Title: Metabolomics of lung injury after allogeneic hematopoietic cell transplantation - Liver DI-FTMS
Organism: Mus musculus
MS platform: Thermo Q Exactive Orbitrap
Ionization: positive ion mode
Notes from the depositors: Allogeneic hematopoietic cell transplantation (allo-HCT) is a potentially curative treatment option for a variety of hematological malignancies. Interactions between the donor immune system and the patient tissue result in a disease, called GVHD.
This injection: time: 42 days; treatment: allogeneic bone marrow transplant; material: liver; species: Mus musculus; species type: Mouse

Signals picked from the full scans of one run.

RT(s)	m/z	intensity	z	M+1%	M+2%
218	889.768	6.7e5	-	-	-
218	881.757	6.2e5	-	-	-
223	788.607	4.9e6	1	17	45
223	921.773	4.3e6	1	70	-
223	763.595	3.7e6	1	57	-
223	861.814	3.0e6	1	56	-
223	767.600	2.0e6	-	-	-
223	768.603	2.0e6	1	56	-
223	918.754	1.6e6	-	-	-
223	780.553	1.5e6	1	68	-
223	735.573	1.5e6	1	44	44
223	794.610	1.3e6	-	-	-
223	864.833	1.1e6	-	-	-
223	945.773	1.1e6	-	-	-
223	772.625	1.0e6	-	-	-
223	775.635	9.4e5	-	-	-
223	716.523	9.3e5	-	-	-
223	822.754	9.1e5	1	74	82
223	848.752	8.8e5	-	-	-
223	895.714	8.3e5	-	-	-
223	680.480	7.9e5	-	-	-
223	704.578	7.2e5	-	-	-
223	872.851	5.1e5	-	-	-
229	882.822	5.1e6	-	-	-
229	835.604	3.4e6	-	-	-
229	787.595	3.1e6	-	-	-
229	924.792	3.0e6	-	-	-
229	832.585	2.8e6	-	-	-
229	906.822	2.2e6	1	91	89
229	791.600	1.8e6	1	39	-
229	766.605	1.3e6	-	-	-
229	795.631	1.1e6	-	-	-
229	796.634	1.1e6	-	-	-
229	864.815	1.0e6	-	-	-
229	839.618	8.5e5	-	-	-
229	896.718	8.0e5	-	-	-
229	393.286	7.9e5	-	-	-
229	790.559	7.8e5	-	-	-
229	930.775	7.6e5	-	-	-
229	921.881	5.7e5	-	-	-
229	936.832	5.5e5	-	-	-
234	858.795	2.0e6	-	-	-
234	640.603	2.0e6	1	48	-
234	834.591	1.5e6	-	-	-
234	912.841	1.4e6	-	-	-
234	911.840	1.4e6	-	-	-
234	947.788	1.3e6	-	-	-
234	878.781	1.1e6	-	-	-
234	901.787	1.1e6	-	-	-
234	344.228	1.1e6	-	-	-
234	906.767	1.0e6	1	83	-
234	869.841	9.8e5	-	-	-
234	300.202	9.4e5	-	-	-
234	876.775	9.3e5	-	-	-
234	882.795	8.6e5	-	-	-
234	928.823	8.3e5	-	-	-
234	195.123	8.1e5	-	-	-
234	880.788	7.9e5	-	-	-
234	919.871	7.5e5	-	-	-
234	815.700	6.5e5	-	-	-
234	900.814	6.3e5	-	-	-
234	904.895	5.9e5	-	-	-
239	288.290	2.0e6	-	-	-
239	388.254	1.6e6	-	-	-
239	792.621	1.5e6	-	-	-
239	432.280	1.2e6	-	-	-
239	949.805	1.2e6	-	-	-
239	759.564	9.5e5	-	-	-
239	476.307	8.2e5	-	-	-
239	885.805	8.0e5	-	-	-
245	926.799	1.6e6	-	-	-
245	893.699	8.5e5	-	-	-
245	814.605	7.8e5	-	-	-
245	898.866	6.7e5	-	-	-
245	826.655	6.6e5	-	-	-
250	734.569	3.1e6	-	-	-
250	833.588	2.1e6	-	-	-
250	927.820	1.3e6	-	-	-
250	895.715	1.0e6	-	-	-
250	877.778	9.6e5	-	-	-
250	820.634	9.4e5	-	-	-
250	879.785	9.0e5	-	-	-
250	836.598	8.2e5	-	-	-
250	758.561	7.1e5	-	-	-
256	861.805	1.9e6	-	-	-
256	768.612	1.2e6	-	-	-
256	870.844	7.7e5	-	-	-
261	879.803	9.6e6	1	66	-
261	884.819	7.7e6	-	-	-
261	897.774	7.7e6	-	-	-
261	851.781	5.4e6	1	40	52
261	879.794	4.3e6	-	-	-
261	923.789	4.2e6	1	37	-
261	888.824	2.7e6	-	-	-
261	906.775	2.1e6	-	-	-
261	907.833	1.7e6	-	-	-
261	915.853	1.2e6	-	-	-
261	936.750	1.1e6	-	-	-
261	914.857	1.1e6	-	-	-
261	929.836	8.6e5	1	80	-
